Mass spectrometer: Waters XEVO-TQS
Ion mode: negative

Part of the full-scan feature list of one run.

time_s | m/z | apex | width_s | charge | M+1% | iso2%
461 | 232.369 | 4.1e7 | 80 | - | - | -
461 | 234.354 | 2.7e7 | 80 | - | - | -
461 | 236.787 | 1.8e7 | 84 | - | - | -
461 | 254.013 | 1.6e7 | 102 | - | - | -
463 | 232.945 | 5.3e7 | 73 | - | - | -
463 | 232.561 | 5.1e7 | 77 | - | - | -
463 | 230.768 | 3.1e7 | 77 | - | - | -
463 | 230.896 | 3.0e7 | 75 | - | - | -
463 | 230.576 | 2.8e7 | 71 | - | - | -
463 | 230.512 | 2.7e7 | 77 | - | - | -
463 | 231.024 | 2.6e7 | 80 | - | - | -
463 | 231.152 | 2.2e7 | 77 | - | - | -
463 | 232.241 | 2.2e7 | 75 | - | - | -
463 | 253.821 | 2.1e7 | 88 | - | - | -
463 | 253.628 | 1.8e7 | 90 | - | - | -
463 | 253.949 | 1.8e7 | 71 | - | - | -
463 | 253.436 | 1.8e7 | 92 | - | - | -
463 | 236.915 | 1.6e7 | 84 | - | - | -
465 | 234.674 | 4.0e7 | 80 | - | - | -
465 | 253.692 | 2.0e7 | 94 | - | - | -
467 | 230.448 | 2.3e7 | 71 | - | - | -
473 | 235.122 | 3.2e7 | 75 | - | - | -
485 | 255.742 | 1.3e8 | 10 | - | - | -
485 | 255.806 | 1.3e8 | 10 | - | - | -
485 | 255.870 | 1.3e8 | 8 | - | - | -
485 | 256.126 | 1.3e8 | 8 | - | - | -
485 | 256.190 | 1.3e8 | 8 | - | - | -
485 | 256.062 | 1.3e8 | 8 | - | - | -
485 | 256.254 | 1.3e8 | 8 | - | - | -
485 | 255.934 | 1.3e8 | 8 | - | - | -
485 | 256.318 | 1.3e8 | 6 | - | - | -
485 | 255.998 | 1.3e8 | 8 | - | - | -
485 | 256.382 | 1.3e8 | 8 | - | - | -
485 | 134.838 | 6.3e7 | 71 | - | - | -
485 | 135.031 | 6.3e7 | 65 | - | - | -
485 | 134.967 | 6.1e7 | 82 | - | - | -
485 | 135.095 | 6.0e7 | 67 | - | - | -
485 | 134.902 | 5.9e7 | 73 | - | - | -
485 | 133.045 | 5.6e7 | 61 | - | - | -
485 | 132.981 | 5.5e7 | 67 | - | - | -
485 | 132.661 | 5.5e7 | 71 | - | - | -
485 | 135.159 | 5.5e7 | 59 | - | - | -
485 | 132.917 | 5.3e7 | 86 | - | - | -
485 | 132.725 | 5.3e7 | 77 | - | - | -
485 | 132.853 | 5.2e7 | 77 | - | - | -
485 | 133.109 | 4.7e7 | 71 | - | - | -
485 | 133.173 | 4.3e7 | 65 | - | - | -
485 | 257.471 | 3.5e7 | 10 | - | - | -
485 | 132.405 | 3.3e7 | 82 | - | - | -
485 | 231.088 | 3.3e7 | 69 | - | - | -
485 | 322.912 | 3.2e7 | 8 | - | - | -
485 | 257.278 | 3.2e7 | 8 | - | - | -
485 | 257.599 | 3.2e7 | 65 | - | - | -
485 | 257.535 | 3.1e7 | 12 | - | - | -
485 | 257.342 | 3.0e7 | 12 | - | - | -
485 | 257.406 | 2.9e7 | 12 | - | - | -
485 | 322.848 | 2.9e7 | 10 | - | - | -
485 | 257.663 | 2.9e7 | 63 | - | - | -
485 | 323.040 | 2.8e7 | 10 | - | - | -
485 | 323.168 | 2.8e7 | 8 | - | - | -
485 | 257.727 | 2.8e7 | 69 | - | - | -
485 | 135.287 | 2.6e7 | 53 | - | - | -
485 | 136.696 | 2.5e7 | 57 | - | - | -
485 | 136.760 | 2.4e7 | 110 | - | - | -
485 | 137.016 | 2.3e7 | 106 | - | - | -
485 | 136.504 | 2.3e7 | 100 | - | - | -
485 | 323.104 | 2.3e7 | 14 | - | - | -
485 | 136.568 | 2.3e7 | 67 | - | - | -
485 | 322.976 | 2.2e7 | 12 | - | - | -
485 | 132.341 | 2.2e7 | 61 | - | - | -
485 | 136.824 | 2.2e7 | 100 | - | - | -
485 | 137.080 | 2.2e7 | 92 | - | - | -
485 | 322.784 | 2.2e7 | 12 | - | - | -
485 | 253.757 | 2.1e7 | 90 | - | - | -
485 | 253.500 | 2.1e7 | 75 | - | - | -
485 | 134.326 | 2.1e7 | 67 | - | - | -
485 | 257.214 | 2.0e7 | 8 | - | - | -
485 | 137.144 | 1.9e7 | 112 | - | - | -
485 | 253.885 | 1.9e7 | 94 | - | - | -
485 | 322.720 | 1.7e7 | 10 | - | - | -
485 | 254.077 | 1.7e7 | 100 | - | - | -
485 | 254.141 | 1.6e7 | 84 | - | - | -
485 | 137.208 | 1.6e7 | 57 | - | - | -
485 | 253.372 | 1.5e7 | 98 | - | - | -
485 | 254.205 | 1.4e7 | 77 | - | - | -
487 | 255.037 | 1.3e8 | 8 | - | - | -
487 | 255.101 | 1.3e8 | 8 | - | - | -
487 | 255.165 | 1.3e8 | 8 | - | - | -
487 | 255.229 | 1.3e8 | 8 | - | - | -
487 | 255.293 | 1.3e8 | 8 | - | - | -
487 | 255.357 | 1.3e8 | 10 | - | - | -
487 | 255.421 | 1.3e8 | 8 | - | - | -
487 | 255.485 | 1.3e8 | 8 | - | - | -
487 | 255.549 | 1.3e8 | 8 | - | - | -
487 | 255.614 | 1.3e8 | 8 | - | - | -
487 | 255.678 | 1.3e8 | 8 | - | - | -
487 | 403.077 | 3.4e7 | 6 | - | - | -
487 | 475.172 | 3.2e7 | 6 | - | - | -
487 | 403.270 | 3.1e7 | 8 | - | - | -
487 | 475.492 | 2.7e7 | 8 | - | - | -
487 | 475.556 | 2.7e7 | 8 | - | - | -
487 | 475.364 | 2.6e7 | 16 | - | - | -
487 | 475.300 | 2.6e7 | 16 | - | - | -
487 | 474.852 | 2.5e7 | 8 | - | - | -
487 | 474.916 | 2.4e7 | 8 | - | - | -
487 | 475.684 | 2.2e7 | 8 | - | - | -
487 | 475.812 | 2.0e7 | 14 | - | - | -
487 | 475.876 | 1.8e7 | 16 | - | - | -
487 | 476.196 | 1.5e7 | 12 | - | - | -
489 | 280.971 | 3.4e7 | 6 | - | - | -
489 | 280.907 | 3.1e7 | 12 | - | - | -
489 | 280.843 | 3.0e7 | 6 | - | - | -
496 | 180.947 | 3.1e7 | 49 | - | - | -
496 | 178.386 | 2.6e7 | 75 | - | - | -
496 | 521.334 | 2.5e7 | 14 | - | - | -
496 | 521.206 | 2.5e7 | 14 | - | - | -
496 | 521.142 | 2.3e7 | 14 | - | - | -
496 | 521.398 | 2.3e7 | 14 | - | - | -
496 | 521.783 | 1.9e7 | 14 | - | - | -
496 | 181.267 | 1.9e7 | 24 | - | - | -
498 | 178.898 | 5.2e7 | 69 | - | - | -
498 | 179.026 | 5.2e7 | 41 | - | - | -
498 | 178.770 | 5.1e7 | 71 | - | - | -
498 | 178.642 | 4.7e7 | 75 | - | - | -
498 | 178.962 | 4.7e7 | 75 | - | - | -
498 | 178.706 | 4.4e7 | 80 | - | - | -
498 | 179.218 | 3.9e7 | 65 | - | - | -
498 | 180.755 | 3.1e7 | 55 | - | - | -
498 | 181.139 | 3.0e7 | 39 | - | - | -
498 | 521.270 | 2.5e7 | 14 | - | - | -
498 | 521.526 | 2.1e7 | 14 | - | - | -
498 | 520.950 | 1.8e7 | 14 | - | - | -
500 | 168.716 | 9.9e7 | 67 | - | - | -
500 | 169.100 | 9.7e7 | 69 | - | - | -
500 | 179.090 | 4.9e7 | 69 | - | - | -
500 | 179.154 | 4.6e7 | 33 | - | - | -
500 | 155.652 | 4.0e7 | 86 | - | - | -
500 | 178.514 | 3.9e7 | 77 | - | - | -
500 | 155.524 | 3.9e7 | 90 | - | - | -
500 | 178.450 | 3.7e7 | 73 | - | - | -
500 | 135.223 | 3.6e7 | 131 | - | - | -
500 | 180.883 | 3.3e7 | 31 | - | - | -
500 | 179.282 | 3.3e7 | 27 | - | - | -
500 | 181.011 | 2.9e7 | 65 | - | - | -
500 | 180.563 | 2.8e7 | 39 | - | - | -
500 | 181.075 | 2.7e7 | 35 | - | - | -
500 | 180.691 | 2.7e7 | 71 | - | - | -
500 | 180.627 | 2.5e7 | 77 | - | - | -
500 | 179.346 | 2.1e7 | 29 | - | - | -
500 | 180.499 | 2.0e7 | 75 | - | - | -
500 | 180.435 | 2.0e7 | 39 | - | - | -
500 | 133.301 | 1.6e7 | 65 | - | - | -
500 | 213.030 | 1.5e7 | 69 | - | - | -
502 | 155.908 | 5.2e7 | 73 | - | - | -
502 | 178.834 | 5.0e7 | 77 | - | - | -
502 | 155.844 | 5.0e7 | 86 | - | - | -
502 | 155.972 | 4.7e7 | 73 | - | - | -
502 | 155.780 | 4.2e7 | 90 | - | - | -
502 | 169.484 | 3.8e7 | 53 | - | - | -
502 | 156.164 | 3.7e7 | 94 | - | - | -
502 | 157.957 | 3.5e7 | 90 | - | - | -
502 | 156.228 | 3.3e7 | 82 | - | - | -
502 | 180.819 | 2.9e7 | 47 | - | - | -
502 | 181.203 | 2.4e7 | 49 | - | - | -
502 | 156.356 | 1.5e7 | 31 | - | - | -
504 | 178.578 | 4.5e7 | 65 | - | - | -
504 | 155.588 | 4.5e7 | 90 | - | - | -
504 | 156.100 | 4.2e7 | 86 | - | - | -
504 | 156.036 | 4.2e7 | 88 | - | - | -
504 | 155.459 | 3.7e7 | 94 | - | - | -
504 | 158.085 | 3.5e7 | 88 | - | - | -
504 | 157.445 | 2.8e7 | 84 | - | - | -
504 | 169.548 | 2.1e7 | 55 | - | - | -
506 | 169.036 | 1.1e8 | 69 | - | - | -
506 | 169.228 | 9.1e7 | 67 | - | - | -
506 | 168.652 | 8.6e7 | 67 | - | - | -
506 | 169.292 | 8.5e7 | 67 | - | - | -
506 | 169.356 | 7.3e7 | 67 | - | - | -
506 | 169.420 | 5.5e7 | 63 | - | - | -
506 | 155.716 | 4.4e7 | 90 | - | - | -
506 | 157.829 | 4.0e7 | 67 | - | - | -
506 | 157.701 | 3.9e7 | 86 | - | - | -
506 | 157.573 | 3.8e7 | 86 | - | - | -
506 | 158.149 | 3.6e7 | 67 | - | - | -
506 | 158.021 | 3.4e7 | 90 | - | - | -
506 | 157.509 | 3.4e7 | 75 | - | - | -
506 | 158.213 | 3.4e7 | 37 | - | - | -
506 | 155.395 | 3.0e7 | 77 | - | - | -
506 | 136.439 | 2.7e7 | 67 | - | - | -
506 | 157.381 | 2.5e7 | 75 | - | - | -
506 | 156.292 | 2.2e7 | 82 | - | - | -
506 | 158.277 | 2.0e7 | 57 | - | - | -
506 | 155.331 | 1.6e7 | 96 | - | - | -
506 | 135.351 | 1.5e7 | 80 | - | - | -
508 | 459.037 | 9.1e7 | 12 | - | - | -
508 | 459.230 | 9.0e7 | 14 | - | - | -
508 | 459.358 | 8.6e7 | 16 | - | - | -
508 | 459.294 | 8.6e7 | 16 | - | - | -
508 | 459.101 | 8.6e7 | 16 | - | - | -
508 | 459.165 | 8.5e7 | 14 | - | - | -
508 | 458.973 | 8.0e7 | 16 | - | - | -
508 | 459.422 | 7.9e7 | 18 | - | - | -
508 | 459.486 | 7.8e7 | 16 | - | - | -
508 | 459.678 | 7.7e7 | 12 | - | - | -
508 | 459.614 | 7.7e7 | 12 | - | - | -
508 | 459.550 | 7.5e7 | 16 | - | - | -
508 | 458.909 | 7.4e7 | 14 | - | - | -
508 | 459.742 | 7.0e7 | 14 | - | - | -
508 | 459.870 | 6.4e7 | 12 | - | - | -
508 | 459.806 | 6.3e7 | 16 | - | - | -
508 | 459.934 | 6.2e7 | 10 | - | - | -
508 | 459.998 | 6.1e7 | 10 | - | - | -
508 | 458.845 | 4.8e7 | 16 | - | - | -
508 | 157.765 | 4.6e7 | 71 | - | - | -
508 | 157.893 | 4.2e7 | 88 | - | - | -
508 | 157.637 | 4.0e7 | 84 | - | - | -
508 | 460.062 | 3.6e7 | 16 | - | - | -
508 | 460.126 | 3.5e7 | 16 | - | - | -
508 | 460.318 | 3.3e7 | 16 | - | - | -
508 | 460.190 | 3.2e7 | 16 | - | - | -
508 | 460.382 | 3.2e7 | 14 | - | - | -
508 | 460.254 | 3.0e7 | 16 | - | - | -
508 | 460.446 | 2.9e7 | 16 | - | - | -
508 | 460.574 | 2.6e7 | 14 | - | - | -
508 | 460.830 | 2.5e7 | 14 | - | - | -
508 | 460.638 | 2.5e7 | 12 | - | - | -
508 | 460.510 | 2.5e7 | 18 | - | - | -
508 | 460.766 | 2.2e7 | 20 | - | - | -
508 | 460.702 | 1.9e7 | 20 | - | - | -
508 | 168.395 | 1.8e7 | 69 | - | - | -
510 | 458.781 | 3.5e7 | 16 | - | - | -
510 | 410.441 | 1.5e7 | 47 | - | - | -
512 | 282.892 | 1.3e8 | 6 | - | - | -
512 | 282.956 | 1.3e8 | 8 | - | - | -
512 | 283.020 | 1.3e8 | 10 | - | - | -
512 | 283.084 | 1.3e8 | 10 | - | - | -
512 | 283.148 | 1.3e8 | 10 | - | - | -
512 | 283.212 | 1.3e8 | 12 | - | - | -
512 | 283.276 | 1.3e8 | 10 | - | - | -
512 | 283.340 | 1.3e8 | 10 | - | - | -
512 | 283.404 | 1.3e8 | 10 | - | - | -
512 | 283.468 | 1.3e8 | 6 | - | - | -
512 | 282.828 | 1.3e8 | 8 | - | - | -
512 | 283.532 | 1.3e8 | 10 | - | - | -
512 | 283.660 | 1.3e8 | 6 | - | - | -
512 | 283.724 | 1.3e8 | 6 | - | - | -
512 | 283.596 | 1.3e8 | 8 | - | - | -
512 | 282.764 | 1.3e8 | 6 | - | - | -
512 | 283.788 | 1.3e8 | 6 | - | - | -
512 | 283.852 | 1.0e8 | 6 | - | - | -
512 | 283.916 | 8.1e7 | 6 | - | - | -
512 | 282.700 | 7.8e7 | 6 | - | - | -
512 | 284.301 | 7.6e7 | 6 | - | - | -
512 | 284.173 | 7.5e7 | 6 | - | - | -
512 | 283.981 | 7.3e7 | 6 | - | - | -
512 | 284.365 | 7.3e7 | 6 | - | - | -
512 | 284.045 | 7.2e7 | 6 | - | - | -
512 | 284.493 | 5.8e7 | 6 | - | - | -
512 | 351.406 | 4.6e7 | 6 | - | - | -
512 | 351.278 | 4.3e7 | 6 | - | - | -
512 | 351.086 | 4.3e7 | 6 | - | - | -
512 | 351.150 | 4.0e7 | 8 | - | - | -
512 | 350.958 | 4.0e7 | 6 | - | - | -
512 | 351.214 | 3.9e7 | 6 | - | - | -
512 | 224.749 | 1.5e7 | 80 | - | - | -
514 | 325.217 | 1.3e8 | 53 | - | - | -
514 | 458.397 | 3.1e7 | 8 | - | - | -
514 | 458.525 | 2.8e7 | 12 | - | - | -
514 | 458.717 | 2.7e7 | 18 | - | - | -
514 | 458.589 | 2.7e7 | 14 | - | - | -
514 | 458.141 | 2.5e7 | 8 | - | - | -
514 | 458.653 | 2.5e7 | 18 | - | - | -
514 | 213.222 | 1.5e7 | 69 | - | - | -
516 | 325.153 | 1.3e8 | 55 | - | - | -
518 | 325.025 | 1.3e8 | 55 | - | - | -
518 | 325.089 | 1.3e8 | 55 | - | - | -
518 | 409.929 | 1.6e7 | 51 | - | - | -
518 | 212.838 | 1.5e7 | 69 | - | - | -
520 | 325.409 | 1.3e8 | 51 | - | - | -
520 | 311.258 | 1.3e8 | 51 | - | - | -
520 | 311.386 | 1.3e8 | 51 | - | - | -
520 | 324.897 | 1.3e8 | 55 | - | - | -
520 | 324.961 | 1.3e8 | 55 | - | - | -
520 | 325.345 | 1.3e8 | 53 | - | - | -
520 | 325.281 | 1.3e8 | 53 | - | - | -
520 | 409.736 | 1.6e7 | 45 | - | - | -
522 | 311.322 | 1.3e8 | 51 | - | - | -
522 | 311.130 | 1.3e8 | 53 | - | - | -
522 | 311.194 | 1.3e8 | 53 | - | - | -
522 | 324.833 | 1.3e8 | 53 | - | - | -
524 | 310.874 | 1.3e8 | 53 | - | - | -
524 | 410.185 | 1.8e7 | 49 | - | - | -
524 | 409.993 | 1.5e7 | 47 | - | - | -
526 | 325.473 | 1.3e8 | 53 | - | - | -
526 | 311.066 | 1.3e8 | 53 | - | - | -
526 | 311.002 | 1.3e8 | 53 | - | - | -
526 | 410.377 | 1.6e7 | 49 | - | - | -
526 | 341.289 | 1.5e7 | 39 | - | - | -
526 | 409.800 | 1.5e7 | 47 | - | - | -
528 | 310.810 | 1.3e8 | 51 | - | - | -
528 | 135.479 | 4.2e7 | 51 | - | - | -
528 | 396.162 | 1.5e7 | 53 | - | - | -
528 | 212.582 | 1.4e7 | 67 | - | - | -
530 | 311.386 | 1.3e8 | 51 | - | - | -
530 | 136.183 | 7.1e7 | 53 | - | - | -
530 | 135.543 | 5.5e7 | 49 | - | - | -
530 | 327.522 | 2.0e7 | 47 | - | - | -
530 | 410.121 | 1.7e7 | 53 | - | - | -
530 | 396.034 | 1.6e7 | 49 | - | - | -
532 | 311.322 | 1.3e8 | 51 | - | - | -
532 | 310.938 | 1.3e8 | 53 | - | - | -
532 | 324.769 | 1.3e8 | 53 | - | - | -
532 | 310.618 | 8.9e7 | 43 | - | - | -
532 | 136.311 | 5.8e7 | 55 | - | - | -
532 | 135.415 | 2.6e7 | 51 | - | - | -
532 | 212.902 | 1.5e7 | 69 | - | - | -
534 | 310.746 | 1.3e8 | 51 | - | - | -
534 | 311.450 | 1.3e8 | 51 | - | - | -
534 | 311.579 | 1.3e8 | 51 | - | - | -
534 | 311.771 | 7.6e7 | 49 | - | - | -
534 | 310.554 | 2.9e7 | 51 | - | - | -
534 | 410.057 | 1.8e7 | 51 | - | - | -
534 | 410.249 | 1.7e7 | 51 | - | - | -
534 | 212.710 | 1.6e7 | 69 | - | - | -
534 | 247.609 | 1.5e7 | 73 | - | - | -
534 | 395.842 | 1.4e7 | 49 | - | - | -
536 | 325.537 | 1.3e8 | 51 | - | - | -
536 | 168.780 | 1.0e8 | 67 | - | - | -
536 | 168.588 | 7.9e7 | 67 | - | - | -
536 | 61.765 | 7.9e7 | 51 | - | - | -
536 | 62.085 | 7.7e7 | 41 | - | - | -
536 | 135.735 | 7.5e7 | 51 | - | - | -
536 | 61.701 | 7.4e7 | 53 | - | - | -
536 | 135.799 | 7.4e7 | 51 | - | - | -
536 | 61.637 | 6.6e7 | 39 | - | - | -
536 | 297.619 | 4.2e7 | 41 | - | - | -
536 | 297.684 | 3.7e7 | 41 | - | - | -
536 | 326.818 | 2.9e7 | 45 | - | - | -
536 | 326.882 | 2.5e7 | 51 | - | - | -
536 | 327.202 | 2.3e7 | 47 | - | - | -
536 | 327.330 | 2.1e7 | 47 | - | - | -
536 | 409.864 | 1.9e7 | 49 | - | - | -
536 | 313.435 | 1.8e7 | 47 | - | - | -
536 | 61.381 | 1.6e7 | 35 | - | - | -
536 | 247.737 | 1.6e7 | 75 | - | - | -
536 | 224.813 | 1.5e7 | 86 | - | - | -
538 | 325.601 | 1.3e8 | 53 | - | - | -
538 | 339.048 | 1.3e8 | 49 | - | - | -
538 | 339.432 | 1.3e8 | 45 | - | - | -
538 | 339.496 | 1.2e8 | 39 | - | - | -
538 | 338.792 | 1.2e8 | 45 | - | - | -
538 | 339.560 | 1.1e8 | 37 | - | - | -
538 | 339.624 | 1.0e8 | 37 | - | - | -
538 | 339.688 | 9.0e7 | 37 | - | - | -
538 | 297.043 | 8.4e7 | 41 | - | - | -
538 | 296.851 | 8.4e7 | 41 | - | - | -
538 | 61.829 | 8.4e7 | 41 | - | - | -
538 | 297.171 | 7.8e7 | 43 | - | - | -
538 | 136.055 | 7.7e7 | 53 | - | - | -
538 | 61.957 | 7.7e7 | 51 | - | - | -
538 | 339.752 | 7.6e7 | 35 | - | - | -
538 | 135.671 | 7.0e7 | 51 | - | - | -
538 | 135.607 | 6.3e7 | 51 | - | - | -
538 | 296.723 | 5.9e7 | 41 | - | - | -
538 | 61.573 | 5.8e7 | 53 | - | - | -
538 | 62.277 | 5.7e7 | 39 | - | - | -
538 | 339.880 | 4.6e7 | 35 | - | - | -
538 | 168.460 | 4.3e7 | 67 | - | - | -
538 | 340.008 | 4.0e7 | 47 | - | - | -
538 | 312.539 | 3.9e7 | 45 | - | - | -
538 | 326.690 | 3.8e7 | 51 | - | - | -
538 | 340.072 | 3.8e7 | 37 | - | - | -
538 | 62.341 | 3.2e7 | 39 | - | - | -
538 | 340.585 | 3.2e7 | 37 | - | - | -
538 | 340.521 | 3.0e7 | 41 | - | - | -
538 | 312.859 | 2.3e7 | 51 | - | - | -
538 | 297.812 | 2.0e7 | 51 | - | - | -
538 | 313.243 | 1.9e7 | 55 | - | - | -
538 | 298.068 | 1.8e7 | 41 | - | - | -
538 | 298.196 | 1.8e7 | 45 | - | - | -
538 | 341.033 | 1.8e7 | 45 | - | - | -
538 | 327.586 | 1.6e7 | 33 | - | - | -
538 | 341.097 | 1.6e7 | 49 | - | - | -
538 | 225.005 | 1.5e7 | 82 | - | - | -
538 | 410.313 | 1.5e7 | 57 | - | - | -
540 | 338.984 | 1.3e8 | 39 | - | - | -
540 | 339.240 | 1.3e8 | 49 | - | - | -
540 | 339.304 | 1.3e8 | 45 | - | - | -
540 | 339.368 | 1.3e8 | 43 | - | - | -
540 | 338.856 | 1.3e8 | 41 | - | - | -
540 | 324.641 | 1.1e8 | 43 | - | - | -
540 | 168.972 | 1.0e8 | 69 | - | - | -
540 | 338.728 | 1.0e8 | 41 | - | - | -
540 | 168.908 | 1.0e8 | 67 | - | - | -
540 | 311.707 | 9.2e7 | 51 | - | - | -
540 | 135.991 | 7.7e7 | 53 | - | - | -
540 | 135.927 | 7.7e7 | 51 | - | - | -
540 | 136.119 | 7.5e7 | 51 | - | - | -
540 | 135.863 | 7.5e7 | 51 | - | - | -
540 | 296.979 | 7.5e7 | 41 | - | - | -
